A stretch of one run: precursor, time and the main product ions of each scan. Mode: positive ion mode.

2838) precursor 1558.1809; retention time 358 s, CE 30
(86.0964 10) (124.9995 5) (184.0733 100) (762.5992 14)

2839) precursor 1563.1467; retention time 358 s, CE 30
(81.0699 5) (86.0965 47) (124.9998 4) (146.9817 75) (184.0733 100) (288.8907 4) (304.2147 26) (579.5251 5) (601.5159 8) (602.5149 5) (606.5573 5) (627.5327 17) (628.5294 16) (712.9114 6) (725.4977 7) (751.5238 18) (752.5241 17) (784.5778 31) (785.5872 28) (810.5984 59) (811.5957 61) (1563.1344 7)

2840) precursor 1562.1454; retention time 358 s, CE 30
(71.0734 4) (86.0964 44) (95.0857 5) (130.9052 4) (146.9817 80) (184.0730 65) (185.0767 8) (304.1945 12) (304.2339 7) (478.3298 7) (601.5126 9) (605.5472 15) (627.5236 26) (645.1949 5) (710.9556 5) (725.5167 8) (751.5226 24) (784.5792 44) (810.5963 100) (913.0230 5) (1562.1681 16)

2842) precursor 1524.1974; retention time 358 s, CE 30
(86.0964 10) (124.9998 5) (184.0733 100) (762.6004 20) (1524.1969 7)

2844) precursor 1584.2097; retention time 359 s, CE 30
(86.0964 13) (124.9999 6) (146.9817 5) (184.0733 100) (185.0773 6) (788.6132 10) (789.6174 9) (797.6292 5)

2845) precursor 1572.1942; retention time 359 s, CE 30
(86.0964 45) (95.0857 5) (117.7893 5) (146.9818 100) (184.0732 55) (198.0882 4) (262.5994 4) (304.1984 17) (304.2366 4) (579.5356 16) (601.5139 29) (605.5541 6) (627.5306 27) (710.9867 6) (725.5022 21) (751.5210 18) (784.5841 65) (810.5992 58)

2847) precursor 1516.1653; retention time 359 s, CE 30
(86.0964 8) (125.0001 5) (184.0733 100) (788.6158 18)

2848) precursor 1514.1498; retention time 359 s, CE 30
(86.0962 13) (146.9823 18) (184.0733 100) (304.2263 10) (762.5988 17) (810.5925 8)

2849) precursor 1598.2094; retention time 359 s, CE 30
(86.0964 29) (146.9817 55) (184.0736 14) (605.5511 13) (627.5315 34) (751.5236 26) (810.5980 100) (1598.2048 13)

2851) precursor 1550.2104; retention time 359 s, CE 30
(86.0964 11) (124.9998 6) (184.0733 100) (762.6001 9) (788.6165 10) (1550.2081 8)

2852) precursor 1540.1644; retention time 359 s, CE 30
(86.0965 10) (125.0001 5) (146.9817 9) (184.0734 100) (304.2242 4) (788.6146 15) (810.5898 4) (811.5920 6) (812.6093 4)

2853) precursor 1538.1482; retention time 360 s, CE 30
(86.0964 19) (146.9818 55) (184.0733 21) (304.2191 15) (605.5491 13) (627.5312 24) (751.5226 24) (810.5976 100)

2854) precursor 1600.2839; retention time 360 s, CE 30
(86.0964 16) (124.9998 5) (146.9817 13) (184.0733 100) (185.0768 5) (628.5342 4) (788.6153 5) (810.5983 8) (811.5972 10) (812.6013 8)

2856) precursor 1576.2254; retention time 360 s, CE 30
(86.0964 11) (124.9998 6) (184.0732 100) (788.6158 18) (1576.2239 6)

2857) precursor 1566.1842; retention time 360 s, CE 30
(86.0963 13) (146.9815 5) (184.0734 100) (304.1927 7) (788.6147 26) (811.5986 4)

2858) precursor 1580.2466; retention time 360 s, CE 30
(86.0964 11) (124.9997 6) (146.9822 4) (184.0733 100) (185.0768 21) (186.0778 10) (789.6213 8) (790.6246 11) (791.6240 6) (810.5941 5) (1580.2382 11)

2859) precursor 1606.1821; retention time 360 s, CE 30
(86.0964 30) (124.9998 4) (146.9818 45) (184.0733 100) (185.0763 4) (304.1930 7) (605.5496 11) (627.5309 32) (751.5253 20) (788.6187 12) (810.5988 74) (818.5922 10) (1606.1926 5)

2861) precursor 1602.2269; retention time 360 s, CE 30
(86.0965 12) (124.9999 5) (184.0733 100) (788.6153 9) (814.6309 10) (1602.2432 8)

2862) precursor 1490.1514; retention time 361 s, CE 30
(86.0961 7) (124.9993 6) (184.0734 100) (304.2122 11) (713.3331 6) (788.6149 24)

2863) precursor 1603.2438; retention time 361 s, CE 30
(86.0964 14) (124.9998 7) (184.0733 100) (185.0768 7) (788.6147 4) (789.6173 4) (814.6294 4) (815.6337 5) (1603.2426 7)

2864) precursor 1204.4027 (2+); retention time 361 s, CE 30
(71.0730 4) (86.0964 32) (95.0857 5) (146.9817 86) (184.0731 4) (605.5496 17) (606.5538 7) (627.5315 40) (628.5358 11) (751.5247 34) (752.5287 14) (810.5974 100) (811.6011 44) (812.6002 4) (1598.2124 7) (1599.2134 9)

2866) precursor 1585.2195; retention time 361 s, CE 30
(86.0964 12) (124.9999 6) (184.0734 100) (185.0770 6) (788.6159 8) (789.6174 8) (796.6210 4) (797.6263 5) (1585.2307 6)

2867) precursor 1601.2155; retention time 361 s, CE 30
(86.0965 18) (124.9998 7) (146.9818 14) (184.0734 100) (185.0768 12) (628.5367 4) (752.5228 4) (788.6096 4) (789.6224 7) (810.5954 6) (811.5968 13) (812.6026 13) (813.6082 7) (1601.2330 11)

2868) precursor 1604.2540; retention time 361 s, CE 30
(86.0965 14) (124.9997 7) (184.0733 100) (185.0768 11) (789.6190 6) (815.6353 6) (1604.2324 10)

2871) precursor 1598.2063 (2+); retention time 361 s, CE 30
(86.0964 25) (146.9817 63) (198.0889 5) (605.5496 18) (627.5323 49) (751.5249 36) (802.6320 4) (810.5978 100) (1598.2043 44)

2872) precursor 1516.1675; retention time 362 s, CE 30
(86.0965 8) (184.0733 100) (788.6158 20)

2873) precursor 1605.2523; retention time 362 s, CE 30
(86.0964 17) (124.9997 7) (184.0734 100) (185.0768 15) (186.0777 6) (304.2077 5) (789.6109 5) (815.6298 5) (1605.2480 8)

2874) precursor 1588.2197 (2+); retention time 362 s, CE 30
(71.0731 5) (86.0965 62) (104.1071 5) (124.9998 11) (146.9816 17) (163.0162 4) (184.0734 100) (185.0763 10) (198.0887 21) (304.2048 14) (504.3445 41) (505.3483 12) (506.3597 17) (605.5493 11) (629.5522 5) (710.9999 4) (810.6014 22) (811.5907 12) (1193.9030 5) (1194.3970 4) (2549.4287 4)

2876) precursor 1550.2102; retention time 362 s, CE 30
(86.0965 11) (124.9998 5) (184.0734 100) (762.6000 10) (788.6161 10) (1550.2124 9)

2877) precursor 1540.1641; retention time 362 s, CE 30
(86.0965 12) (124.9997 4) (146.9816 7) (184.0734 100) (304.1945 5) (629.5540 8) (788.6185 25) (811.5995 6) (812.6053 5)

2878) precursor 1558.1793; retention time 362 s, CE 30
(86.0964 9) (184.0734 100) (788.6162 24)

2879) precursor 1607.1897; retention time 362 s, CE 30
(86.0966 19) (146.9820 28) (184.0734 100) (185.0772 5) (304.1996 7) (627.5345 10) (628.5334 5) (751.5222 5) (788.6083 11) (789.6203 8) (810.5965 27) (811.5989 24)

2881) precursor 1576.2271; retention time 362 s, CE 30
(86.0964 10) (124.9998 6) (184.0733 100) (185.0766 12) (788.6160 6) (789.6194 11) (790.6222 6)

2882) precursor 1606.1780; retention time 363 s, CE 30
(86.0964 22) (124.9998 7) (146.9818 21) (184.0733 100) (185.0769 14) (186.0775 10) (304.2227 5) (605.5485 5) (627.5317 7) (751.5197 7) (788.6154 8) (790.6254 5) (810.5985 30) (836.6130 7)

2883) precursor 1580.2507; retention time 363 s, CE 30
(86.0965 16) (124.9998 6) (146.9817 14) (184.0734 100) (185.0769 22) (186.0778 10) (605.5505 4) (627.5321 10) (751.5244 9) (789.6192 9) (790.6223 11) (791.6264 9) (810.5980 33) (1580.2355 13)

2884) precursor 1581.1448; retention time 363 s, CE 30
(86.0964 36) (87.0999 5) (124.9999 7) (146.9818 69) (184.0733 100) (185.0771 22) (186.0779 14) (304.1940 4) (605.5477 9) (606.5511 9) (627.5309 22) (628.5322 13) (751.5258 15) (752.5292 12) (790.6144 6) (791.6264 6) (810.5973 48) (811.5999 48)

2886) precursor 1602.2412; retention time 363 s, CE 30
(86.0964 12) (124.9998 6) (184.0733 100) (185.0768 6) (788.6154 6) (789.6183 6) (814.6327 6) (815.6368 6)

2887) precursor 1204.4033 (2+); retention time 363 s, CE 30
(86.0964 26) (146.9817 68) (184.0735 7) (304.2123 9) (605.5505 17) (606.5505 6) (627.5327 44) (628.5327 13) (751.5237 31) (752.5312 11) (810.5983 100) (811.6038 40) (1598.1765 8) (1599.1853 10)

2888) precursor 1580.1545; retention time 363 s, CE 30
(86.0965 17) (124.9999 6) (146.9818 27) (184.0734 100) (185.0769 21) (186.0775 10) (605.5515 7) (627.5328 16) (751.5255 13) (789.6205 9) (790.6225 11) (791.6262 7) (810.5981 57)

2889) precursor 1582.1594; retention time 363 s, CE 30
(86.0964 53) (95.0854 4) (146.9818 100) (184.0733 94) (185.0767 7) (304.2066 15) (605.5478 6) (606.5480 6) (627.5305 26) (628.5352 34) (629.5359 13) (751.5242 19) (752.5291 25) (753.5354 9) (790.6185 4) (810.5986 56) (811.6016 84) (812.6044 44)

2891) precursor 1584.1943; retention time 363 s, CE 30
(86.0964 10) (124.9998 5) (184.0734 100) (788.6155 9) (814.6338 4)

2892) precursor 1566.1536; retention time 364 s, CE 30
(81.0699 9) (91.0542 7) (93.0698 7) (95.0853 13) (109.1013 7) (184.0734 37) (304.1947 6) (341.3048 17) (629.5504 66) (655.5653 100)

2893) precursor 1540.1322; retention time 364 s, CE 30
(71.0856 6) (79.0542 4) (81.0699 7) (85.1013 5) (93.0700 8) (95.0856 9) (107.0854 6) (109.1013 5) (121.1010 5) (184.0732 13) (341.3049 36) (629.5499 100)

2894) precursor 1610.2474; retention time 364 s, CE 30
(86.0963 16) (124.9997 7) (184.0733 100) (185.0765 6)

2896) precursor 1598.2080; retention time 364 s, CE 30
(86.0964 18) (146.9815 39) (184.0732 21) (304.1880 5) (304.2285 8) (605.5476 11) (627.5284 25) (751.5207 21) (810.5973 100)

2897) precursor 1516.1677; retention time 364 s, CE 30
(86.0962 9) (184.0734 100) (304.2248 9) (788.6127 20)

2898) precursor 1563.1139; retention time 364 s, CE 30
(120.9662 51) (146.9816 4) (164.0083 58) (184.0737 28) (185.0770 5) (304.2253 11) (341.3061 10) (629.5497 5) (651.5335 60) (652.5339 54) (712.9421 4) (749.5033 18) (750.5076 15) (792.5508 100) (793.5535 96)

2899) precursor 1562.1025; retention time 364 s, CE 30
(86.0965 6) (120.9661 32) (164.0082 38) (184.0733 52) (185.0772 10) (304.2222 5) (341.3040 11) (629.5494 13) (651.5327 59) (749.5122 20) (790.6230 7) (791.6199 5) (792.5507 100)

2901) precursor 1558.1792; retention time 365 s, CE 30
(86.0964 9) (124.9998 4) (184.0733 100) (788.6160 19)

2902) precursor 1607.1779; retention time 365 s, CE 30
(81.0701 7) (86.0966 46) (139.4701 6) (146.9816 100) (167.9788 11) (184.0734 93) (304.1856 12) (304.2229 16) (628.5305 7) (653.5466 22) (654.5489 8) (710.9114 7) (751.5230 9) (752.5369 6) (777.5462 12) (778.5417 9) (810.5897 29) (811.5949 26) (814.5292 13) (815.5316 12) (836.6122 65) (837.6199 70)

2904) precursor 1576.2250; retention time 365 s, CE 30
(86.0964 10) (124.9998 5) (184.0733 100) (788.6162 24) (1576.2261 9)

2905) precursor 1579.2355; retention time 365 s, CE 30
(86.0964 10) (124.9995 6) (184.0734 100) (185.0769 16) (186.0784 6) (789.6287 6) (790.6178 5) (1579.2190 6)

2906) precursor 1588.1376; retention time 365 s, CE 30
(81.0700 10) (86.0963 11) (93.0696 7) (120.9657 45) (164.0079 39) (184.0733 100) (185.0761 11) (304.2153 34) (341.3044 30) (629.5483 74) (630.5538 53) (651.5281 9) (652.5319 21) (677.5524 15) (678.5450 10) (712.4417 10) (776.5319 7) (792.5480 31) (793.5472 29) (818.5646 35) (819.5660 45) (1152.5846 7)

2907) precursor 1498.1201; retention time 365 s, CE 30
(81.0699 8) (304.1848 7) (304.2209 21) (339.2885 18) (341.3056 25) (365.3057 11) (629.5498 100) (710.9387 9)

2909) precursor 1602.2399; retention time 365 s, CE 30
(86.0964 13) (124.9998 6) (184.0734 100) (788.6140 9) (814.6326 10) (1602.2444 6)

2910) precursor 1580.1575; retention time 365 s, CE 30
(86.0964 33) (146.9818 78) (184.0732 46) (304.2020 14) (605.5466 11) (606.5533 5) (627.5336 22) (628.5335 20) (751.5234 25) (752.5307 20) (810.5979 94) (811.6003 100)

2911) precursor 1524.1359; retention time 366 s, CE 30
(72.7395 5) (75.6884 5) (93.0697 12) (95.0855 10) (98.1980 5) (109.1010 9) (121.1005 8) (158.6379 5) (184.0740 6) (244.0241 5) (304.2183 28) (341.3036 23) (364.2593 10) (365.3058 11) (391.3187 31) (509.5245 7) (613.5582 6) (629.5487 100) (712.3417 7) (742.0977 5) (1287.5044 7) (1362.3605 6)

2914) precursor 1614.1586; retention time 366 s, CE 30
(79.3987 7) (86.0966 15) (184.0733 100) (262.6062 7) (304.2207 41) (341.3031 9) (388.4206 8) (578.1262 8) (629.5480 58) (630.2046 8) (655.5681 11)

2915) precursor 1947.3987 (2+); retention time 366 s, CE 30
(120.9663 19) (164.0080 28) (184.0735 37) (304.2184 18) (341.3052 7) (578.5302 4) (629.5502 22) (651.5334 44) (652.5355 5) (713.0434 6) (749.5071 17) (792.5508 100) (793.5615 29) (814.5321 31) (815.5353 7) (1017.6929 4) (1225.5829 4) (1335.4391 4) (1544.8439 4)

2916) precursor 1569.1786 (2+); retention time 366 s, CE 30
(184.0734 100) (304.1991 21) (629.5491 6) (630.5561 7) (631.5616 5) (655.5590 5) (656.5688 20) (657.5718 15) (713.3016 4) (798.6306 16) (799.6338 8) (1185.4468 4) (1381.2472 4) (1493.0795 5) (2192.6169 4)

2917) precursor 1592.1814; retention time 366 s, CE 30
(86.0966 7) (119.1555 6) (126.8675 7) (130.6093 7) (159.9873 7) (184.0733 100) (198.1751 6) (262.6862 8) (304.1918 14) (629.5477 10) (630.5541 10) (655.5585 14) (656.5717 13) (681.5804 8) (710.8668 7) (711.0059 10) (797.9728 8) (810.6041 9) (1307.1791 8) (1316.2620 7)

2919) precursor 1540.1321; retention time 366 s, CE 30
(71.0856 5) (79.0542 5) (81.0698 6) (85.1013 5) (93.0698 6) (95.0855 9) (109.1011 5) (341.3051 29) (629.5499 100)

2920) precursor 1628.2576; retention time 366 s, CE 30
(86.0963 17) (121.8728 4) (140.1651 5) (146.9817 5) (184.0734 100) (191.1072 5) (201.9711 4) (211.6070 4) (239.3844 4) (248.3666 5) (304.1839 5) (304.2193 18) (597.0026 4) (814.6218 25) (836.6157 14) (1334.5918 5) (1564.4766 5)

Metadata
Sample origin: Homo sapiens
Mass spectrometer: Thermo Q Exactive HF hybrid Orbitrap
Treatment: fatty acid supplementation
Genotype: HADHA mutant
Time: 6 days
Mass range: highmz
Material: iPSC-derived cardiomyocytes
Method: reversed phase C18, positive mode
Project: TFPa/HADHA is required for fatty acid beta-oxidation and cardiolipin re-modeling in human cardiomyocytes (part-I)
